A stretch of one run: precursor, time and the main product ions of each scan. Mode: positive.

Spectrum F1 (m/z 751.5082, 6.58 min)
strong (>30%): 751.5162
medium (5-30%): 244.9708 362.1584 371.1676 419.1770 442.1394 473.2522 584.2401 715.9169 749.5052

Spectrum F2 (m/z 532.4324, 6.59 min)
strong (>30%): 104.9999 163.9431 177.1286 187.1984 198.9703 226.9574 236.0019 253.0072 339.1475 371.1638

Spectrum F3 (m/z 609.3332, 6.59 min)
strong (>30%): 140.9177 216.9945 253.9610 287.1510 295.1930 436.9528 466.2941 523.4245 540.3616 609.3367

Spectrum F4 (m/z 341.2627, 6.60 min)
strong (>30%): 126.9504 144.9673 216.9824 238.0246 252.9949 341.2642
medium (5-30%): 163.1840 163.8389

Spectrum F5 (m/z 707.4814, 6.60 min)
strong (>30%): 371.9277 408.0547 465.5387 497.7967 525.2938 537.3915 538.3876 578.9563 611.7966 672.3588

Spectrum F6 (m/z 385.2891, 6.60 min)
strong (>30%): 233.7755 385.2881
medium (5-30%): 109.0654 109.0987 147.9522 174.1246 215.0466 324.3338 330.9729 370.9228

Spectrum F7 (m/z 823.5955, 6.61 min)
strong (>30%): 537.3965 538.4042
medium (5-30%): 158.9640 259.9433 260.8940 307.1158 320.2742 463.2698 539.3918 593.6740

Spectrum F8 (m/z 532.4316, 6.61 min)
strong (>30%): 115.0207 143.0148 161.0258 208.1276 216.9890 349.4178 366.2001 520.7421 530.4702 532.4385

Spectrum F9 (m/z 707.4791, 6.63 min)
strong (>30%): 181.0201 265.9592 354.2674 399.1981 437.2074 454.2836 525.2830 537.4069 538.3912 539.3729

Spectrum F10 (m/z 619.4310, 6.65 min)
strong (>30%): 619.4373
medium (5-30%): 240.9574 242.9575 413.1923 537.3947
weak (<5%): 221.1156 283.1216 303.0724 470.9993 610.4090

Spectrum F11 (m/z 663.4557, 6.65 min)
strong (>30%): 663.4641
medium (5-30%): 107.0831 162.0324 184.8856 236.0937 307.9740 422.2266 481.2773 605.6921 661.4639

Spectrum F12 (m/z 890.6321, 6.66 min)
strong (>30%): 167.0541 253.9548 316.1094 353.1402 376.2495 377.2487 489.4388 537.3834 538.3928 539.3992

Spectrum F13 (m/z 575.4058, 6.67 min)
strong (>30%): 575.4117
weak (<5%): 168.9319 168.9500 371.7581 393.1991 394.2115 397.2509 410.1390 519.3113 523.9980

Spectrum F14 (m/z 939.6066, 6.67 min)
strong (>30%): 365.1958 425.2132
medium (5-30%): 357.1569 423.2165 426.2157 537.2059 537.3938 538.4025 539.3993 552.2326

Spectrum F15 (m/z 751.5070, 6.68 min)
strong (>30%): 751.5178
medium (5-30%): 236.1577 240.9655 354.8174 365.2249 412.1528 461.7621 519.6198 637.4207 680.4479

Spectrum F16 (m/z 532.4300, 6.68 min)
strong (>30%): 105.0026 121.1011 143.0137 149.0530 269.1293 302.9161 395.2819 403.1836 451.7451 480.8680

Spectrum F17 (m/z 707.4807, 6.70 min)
strong (>30%): 707.4908
medium (5-30%): 189.0081 235.0946 255.8994 311.3044 313.7780 355.2451 486.7079 537.2199 537.3813

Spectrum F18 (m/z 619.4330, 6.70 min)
strong (>30%): 108.0553 240.9606 242.9904 264.1570 329.1246 409.1450 538.4108 577.3531 619.4390
medium (5-30%): 196.8032

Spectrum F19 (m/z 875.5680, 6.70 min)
strong (>30%): 361.1760 537.3947 538.3926
medium (5-30%): 184.8854 189.1264 224.9707 275.9505 362.1760 539.3994 540.4150

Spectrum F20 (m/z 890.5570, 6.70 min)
strong (>30%): 537.3926 538.4020
medium (5-30%): 198.9786 229.1032 250.1156 289.9232 371.1598 375.1968 450.2954 678.7722

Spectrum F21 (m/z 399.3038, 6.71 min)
strong (>30%): 169.0898 323.1259 399.3018
medium (5-30%): 132.1237 311.2904 365.1566
weak (<5%): 382.0399

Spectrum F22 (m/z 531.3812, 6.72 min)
strong (>30%): 531.3868
medium (5-30%): 143.0189 216.1098 218.0776 249.0715 366.2183 381.7441 385.1620 397.2311 424.1874

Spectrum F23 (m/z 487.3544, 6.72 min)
strong (>30%): 487.3613
medium (5-30%): 142.1322 237.1191 242.1038 247.1654 291.0493 346.2137 398.1519 405.9899 462.2797

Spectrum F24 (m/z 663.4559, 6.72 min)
strong (>30%): 663.4641
medium (5-30%): 166.9407 240.9130 240.9686 296.0962 327.8403 446.3340 480.0216 544.5795 660.8060

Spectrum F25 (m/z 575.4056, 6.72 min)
strong (>30%): 575.4069
medium (5-30%): 137.0205 168.9422 239.1277 240.9578 241.9645 409.1642 418.4761 529.3099 573.3465

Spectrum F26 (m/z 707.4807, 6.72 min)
strong (>30%): 400.1639 538.3870 707.4896
medium (5-30%): 104.9905 128.9503 160.9724 226.9440 265.9617 385.0996 450.2234

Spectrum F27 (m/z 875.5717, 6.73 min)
strong (>30%): 133.0633 361.1786 537.3984 538.3959
medium (5-30%): 132.9922 193.1126 365.1755 366.1307 537.5334 539.3961

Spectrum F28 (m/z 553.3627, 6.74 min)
strong (>30%): 155.0855 234.9267 240.8790 261.1570 314.1798 323.1436 334.1333 407.3624 511.1928 550.4052

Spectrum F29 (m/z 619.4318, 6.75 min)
strong (>30%): 128.0580 168.9348 186.9396 204.9806 222.9481 240.9618 242.9578 247.9295 579.3358 580.3329

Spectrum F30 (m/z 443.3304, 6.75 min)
strong (>30%): 443.3356
medium (5-30%): 158.9586 216.8565 287.9675 311.2937 322.7144 364.2517 377.2542 390.9882 399.7698

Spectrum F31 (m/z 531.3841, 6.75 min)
strong (>30%): 115.0225 143.0168 145.0154 194.8090 229.2326 290.8760 438.7515 531.3891
medium (5-30%): 144.0201 261.0734

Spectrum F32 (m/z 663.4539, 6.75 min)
strong (>30%): 277.1054 388.2383 457.1971 663.4565
medium (5-30%): 242.9623 331.1060 377.2155 537.3672 601.3886 649.7250

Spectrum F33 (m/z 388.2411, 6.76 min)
strong (>30%): 95.0920 107.0503 112.0475 134.0949 148.1122 167.1000 176.1102 216.1031 276.1200 296.3264

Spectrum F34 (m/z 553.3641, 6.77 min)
strong (>30%): 107.0874 194.9372 286.9908 330.8172 390.2536 534.7372 550.6353 551.3595 551.4763
medium (5-30%): 350.3783

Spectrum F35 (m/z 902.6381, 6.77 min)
strong (>30%): 388.2469 389.2526 537.3970
medium (5-30%): 176.1125 385.1745 538.4012
weak (<5%): 167.1047 278.1274 390.2557 539.3970

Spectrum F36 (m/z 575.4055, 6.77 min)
strong (>30%): 575.4102
medium (5-30%): 206.1165 240.9620 330.0683 362.1967 364.2830 385.1756 492.0627 556.8785 572.3903

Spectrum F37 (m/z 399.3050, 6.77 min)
strong (>30%): 399.3069
medium (5-30%): 151.0815 157.0251 193.0577 201.1015 214.1486 283.2726 287.0570 310.2944 312.2996

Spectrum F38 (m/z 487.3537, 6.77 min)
strong (>30%): 487.3608
medium (5-30%): 248.1369 263.8696 342.1565 369.1577 374.2651 420.1643 421.3441 443.2498 470.2614

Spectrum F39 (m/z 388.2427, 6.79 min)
strong (>30%): 148.1121 156.9978 158.0970 176.1026 184.8859 194.1182 195.1208 235.0036 276.1209 388.2476

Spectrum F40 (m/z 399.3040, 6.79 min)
strong (>30%): 399.3098
medium (5-30%): 101.0237 121.0729 135.0038 173.0051 217.1005 230.8936 283.2612 311.2946 313.3029

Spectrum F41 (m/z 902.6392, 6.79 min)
strong (>30%): 385.1827 388.2480 538.3944
medium (5-30%): 133.9928 176.0974 276.1197 386.1808 389.2493 537.4007 606.0654

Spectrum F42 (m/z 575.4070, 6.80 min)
strong (>30%): 575.4126
medium (5-30%): 143.0191 210.0328 224.9563 244.8872 249.1068 282.1383 409.1612 422.1046 444.4199

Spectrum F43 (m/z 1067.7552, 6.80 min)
strong (>30%): 553.3693 554.3711
medium (5-30%): 260.9295 287.9177 337.1827 354.3199 539.3915 555.3639 556.3666 557.2217

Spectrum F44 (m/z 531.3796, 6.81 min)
strong (>30%): 143.0148 170.0956 215.1574 232.1471 265.8518 286.9118 301.1490 331.1718 342.9372 466.2257

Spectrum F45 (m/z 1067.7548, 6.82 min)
strong (>30%): 553.3682 555.3599
medium (5-30%): 161.0712 216.1306 330.9292 538.4309 551.3998 554.3616 556.3743 645.0267

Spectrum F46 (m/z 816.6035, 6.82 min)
strong (>30%): 537.3920 538.4050 539.3987
medium (5-30%): 294.1819 369.2072 371.1717 420.0416 438.1813 540.4267 541.4404

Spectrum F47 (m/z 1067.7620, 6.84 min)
strong (>30%): 537.3932 553.3674
medium (5-30%): 252.8273 412.4852 538.4054 539.4079 554.3727 555.3478 555.3840 998.5455

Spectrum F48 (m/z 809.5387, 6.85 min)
strong (>30%): 224.9443 293.1692 456.1393 473.3267 477.8842 537.3956 809.5507
medium (5-30%): 129.9868 475.3076 533.2841

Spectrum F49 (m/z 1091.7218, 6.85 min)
strong (>30%): 577.3352 579.3315
medium (5-30%): 240.9615 242.9617 354.8520 409.1480 410.1406 541.4086 578.3425 581.3498

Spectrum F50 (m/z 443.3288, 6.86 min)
strong (>30%): 443.3352
medium (5-30%): 144.9680 211.1073 255.1016 286.2384 334.9244 377.1974 385.1700 390.8247 441.3206

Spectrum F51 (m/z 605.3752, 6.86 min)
strong (>30%): 134.0574 182.9426 197.9557 220.9948 226.9579 266.2645 537.3943 538.3948 539.4047 541.4830

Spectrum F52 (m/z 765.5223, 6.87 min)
strong (>30%): 537.4011 765.5316
medium (5-30%): 235.1075 248.9467 250.1792 372.1699 385.1828 388.1454 538.3798 539.3901

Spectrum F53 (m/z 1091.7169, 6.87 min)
strong (>30%): 411.1438 577.3328 578.3406 579.3342 580.3374
medium (5-30%): 168.9376 213.0986 273.0395 409.1486 439.4661

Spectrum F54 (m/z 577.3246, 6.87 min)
strong (>30%): 184.8886 217.0947 222.9548 224.9474 240.9561 303.1665 323.2448 353.1746 371.1660 411.1421

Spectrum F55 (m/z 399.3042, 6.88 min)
strong (>30%): 399.3089
medium (5-30%): 107.0564 137.0953 167.1365 203.8854 237.9354 283.2591 288.6812 313.2181 369.7888

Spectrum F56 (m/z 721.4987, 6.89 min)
strong (>30%): 721.5026
medium (5-30%): 184.8857 211.8074 256.2628 289.1819 385.1783 450.5241 539.4001 705.7870 719.0684

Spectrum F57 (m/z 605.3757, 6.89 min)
strong (>30%): 537.3970 538.3907
medium (5-30%): 133.0796 164.9182 226.2535 231.0053 315.1514 345.0524 578.5729 603.3046

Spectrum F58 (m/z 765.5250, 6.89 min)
strong (>30%): 250.1674 311.2978 537.3961 765.5287
medium (5-30%): 251.1715 253.0993 301.0144 333.1047 538.4012 609.2048

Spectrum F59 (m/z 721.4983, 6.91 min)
strong (>30%): 721.5047
medium (5-30%): 135.0128 155.0584 185.1238 207.9924 437.2067 480.6938 541.4216 621.4182 712.5980

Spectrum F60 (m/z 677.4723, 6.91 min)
strong (>30%): 677.4782
medium (5-30%): 289.0936 322.9007 362.7685 481.2639 503.3176 538.3982 564.3186 658.0009 672.9774

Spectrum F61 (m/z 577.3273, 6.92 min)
strong (>30%): 156.9476 186.9478 220.9410 240.9641 321.6858 335.1349 409.1414 575.3858 575.4053
medium (5-30%): 242.9595

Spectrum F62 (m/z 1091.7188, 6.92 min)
strong (>30%): 240.9586 409.1506 411.1428 577.3340 578.3342 579.3307
medium (5-30%): 235.0978 412.1491 579.4139 580.3354

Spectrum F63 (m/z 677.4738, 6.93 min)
strong (>30%): 677.4798
medium (5-30%): 177.7861 207.9206 295.2033 349.2610 406.8448 537.3922 538.4011 541.1345 633.8234

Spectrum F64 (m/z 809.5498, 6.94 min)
strong (>30%): 226.9533 537.3995 809.5568
medium (5-30%): 158.9713 198.9815 200.9516 289.1681 538.3996 662.6088 805.4860

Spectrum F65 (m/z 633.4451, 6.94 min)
strong (>30%): 633.4526
medium (5-30%): 123.0760 184.8909 258.0403 327.8262 364.2369 371.1538 412.6988 502.2688 570.9048

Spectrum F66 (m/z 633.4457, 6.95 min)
strong (>30%): 144.9629 203.9962 209.0213 226.9485 231.0445 247.0312 471.7859 489.2012 628.9927 631.7661

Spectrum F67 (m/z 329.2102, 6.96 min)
strong (>30%): 134.9375 136.9904 157.0101 162.9346 164.9295 190.9698 218.9693 225.9990 291.0564 327.2320

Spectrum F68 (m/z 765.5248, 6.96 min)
strong (>30%): 765.5226
medium (5-30%): 170.8180 239.1034 252.1312 293.2064 403.6558 521.2232 591.3964 719.4791 730.3356

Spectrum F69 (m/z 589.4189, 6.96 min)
strong (>30%): 589.4268
medium (5-30%): 97.1034 145.9663 179.1209 327.8263 332.1867 343.2136 498.8581 523.7618 586.9954

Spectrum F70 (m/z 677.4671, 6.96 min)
strong (>30%): 119.9890 151.0377 192.1047 272.0533 385.1860 394.8156 460.7454 537.3987 538.4297 638.3464

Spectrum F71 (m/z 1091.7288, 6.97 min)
strong (>30%): 409.1483 577.3352 578.3428 579.3315
medium (5-30%): 240.9587 243.9613 410.1568 411.1486 580.3306 1016.8218

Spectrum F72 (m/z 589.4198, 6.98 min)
strong (>30%): 169.9504 193.0829 226.1128 230.9993 428.8123 538.2592 545.3704 565.1989 577.2717 580.2642

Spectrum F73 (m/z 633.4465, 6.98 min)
strong (>30%): 633.4538
medium (5-30%): 162.9382 199.0968 240.1695 310.3014 329.0962 398.8639 403.1643 537.3776 630.3564

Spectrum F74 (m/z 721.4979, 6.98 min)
strong (>30%): 242.9318 343.0405 380.8587 385.1980 537.4091 538.3901 617.2582 664.2448 682.6418 714.4062

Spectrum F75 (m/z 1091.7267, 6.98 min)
strong (>30%): 577.3353 578.3352 579.3282
medium (5-30%): 240.9627 242.9549 243.9722 409.1500 411.1403 580.3386 581.3361

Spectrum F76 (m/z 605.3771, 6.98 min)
strong (>30%): 537.3951 538.3965
medium (5-30%): 131.0942 197.1247 270.9483 384.7684 433.5194 545.3890 557.3152 603.3837

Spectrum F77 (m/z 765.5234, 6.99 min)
strong (>30%): 111.0783 228.2006 249.1600 252.8841 330.1731 370.2139 502.1935 537.3819 661.4316 763.9598

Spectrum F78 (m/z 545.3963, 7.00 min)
strong (>30%): 545.4026
medium (5-30%): 103.8885 152.1846 156.1359 223.0793 252.9821 327.1096 405.1447 440.3253 510.1571

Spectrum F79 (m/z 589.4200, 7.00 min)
strong (>30%): 101.0656 163.0627 177.1605 203.0535 288.1977 386.1906 389.7581 404.1958 424.8195 439.3236

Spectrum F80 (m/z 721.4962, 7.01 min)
strong (>30%): 123.0474 242.2188 271.8728 369.7964 399.1817 477.3008 523.0789 562.3632 653.3533 680.6565

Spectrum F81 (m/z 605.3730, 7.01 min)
strong (>30%): 537.3937 538.3906
medium (5-30%): 269.1689 317.0905 401.1446 519.5071 523.3065 539.3708 554.3682 603.3533

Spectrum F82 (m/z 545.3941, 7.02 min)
strong (>30%): 545.4017
medium (5-30%): 104.9601 135.0036 137.9355 187.7766 235.9073 236.9674 270.7549 332.1286 461.1812

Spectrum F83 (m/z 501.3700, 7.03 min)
strong (>30%): 137.0091 273.2101 306.1605 310.2381 413.1519 433.1877 458.3092 463.1965 487.1870 499.3492

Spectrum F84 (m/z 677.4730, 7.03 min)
strong (>30%): 677.4794
medium (5-30%): 235.0185 249.9521 317.9700 437.2443 493.5999 526.4297 537.3839 538.3896 617.7573

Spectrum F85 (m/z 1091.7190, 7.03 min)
strong (>30%): 240.9593 409.1457 410.1508 577.3395 578.3342 579.3331 580.3237
medium (5-30%): 227.8819 242.9543 561.1177

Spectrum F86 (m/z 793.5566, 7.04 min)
strong (>30%): 450.2814 452.2915 476.1926 534.3707 537.3918 538.4033 793.5555
medium (5-30%): 240.8639 249.9144 534.8611

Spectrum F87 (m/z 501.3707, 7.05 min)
strong (>30%): 129.9911 195.0648 217.0883 273.8979 274.1615 275.7555 282.7599 296.3465 305.1574 330.1871

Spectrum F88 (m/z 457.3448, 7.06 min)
strong (>30%): 457.3506
medium (5-30%): 121.0683 157.0100 168.9398 184.8882 207.2639 261.1444 375.1854 409.6880 450.9716

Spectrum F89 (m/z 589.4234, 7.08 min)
strong (>30%): 589.4250
medium (5-30%): 125.0578 329.1316 387.4348 395.2224 433.1374 520.7772 555.8538 556.2715 586.2714

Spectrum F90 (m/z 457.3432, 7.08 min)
strong (>30%): 457.3498
medium (5-30%): 174.0901 240.8543 305.9303 339.3378 386.1783 389.2860 413.1190 420.9143 455.2034

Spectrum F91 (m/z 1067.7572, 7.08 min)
strong (>30%): 553.3679 554.3814 555.2714
medium (5-30%): 320.8507 418.1707 467.3214 537.3934 539.4038 555.3581 556.3776

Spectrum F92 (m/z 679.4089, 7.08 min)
strong (>30%): 537.3876 677.4750 679.4125
medium (5-30%): 155.1127 183.0766 220.8343 252.8677 316.1515 353.2595 404.1432

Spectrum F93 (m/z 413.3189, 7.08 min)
strong (>30%): 413.3221
medium (5-30%): 133.0977 171.1196 171.1483 223.2246 369.3864 371.1625 411.2885
weak (<5%): 315.3062 370.3318

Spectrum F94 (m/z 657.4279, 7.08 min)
strong (>30%): 163.1132 267.1227 323.1868 527.2924
medium (5-30%): 123.0428 128.9334 149.0567 173.0936 379.2671 472.2478

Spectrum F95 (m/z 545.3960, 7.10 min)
strong (>30%): 545.4019
medium (5-30%): 162.9337 181.0276 197.0601 212.0447 231.9982 235.0030 317.8773 329.1010 542.4359

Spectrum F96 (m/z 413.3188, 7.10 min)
strong (>30%): 413.3242
medium (5-30%): 153.0720 197.0992 201.8073 229.9957 252.2415 308.8266 372.1611 411.1837 411.3249

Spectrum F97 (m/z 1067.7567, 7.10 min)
strong (>30%): 553.2582 553.3715 554.2606
medium (5-30%): 304.2895 537.3906 538.4036 554.3726 555.2690 555.3666 556.2660

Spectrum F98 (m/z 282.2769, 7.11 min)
strong (>30%): 97.0680 150.1387 202.8689 202.9682 251.1459 264.1440 265.2579

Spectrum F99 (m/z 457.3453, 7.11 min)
strong (>30%): 133.0771 161.0179 177.1179 191.0383 195.0786 253.1401 339.3232 364.7003 448.4600 457.3484

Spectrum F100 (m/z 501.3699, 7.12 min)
strong (>30%): 501.3768
medium (5-30%): 165.0853 180.1132 197.0771 226.9545 336.2400 413.2531 454.3849 482.6641 498.1649

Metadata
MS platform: maXis
Method: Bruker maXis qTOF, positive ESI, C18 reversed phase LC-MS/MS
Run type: standard
Material: natural product library compound MLS001140964
Data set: NIH Natural Products Library
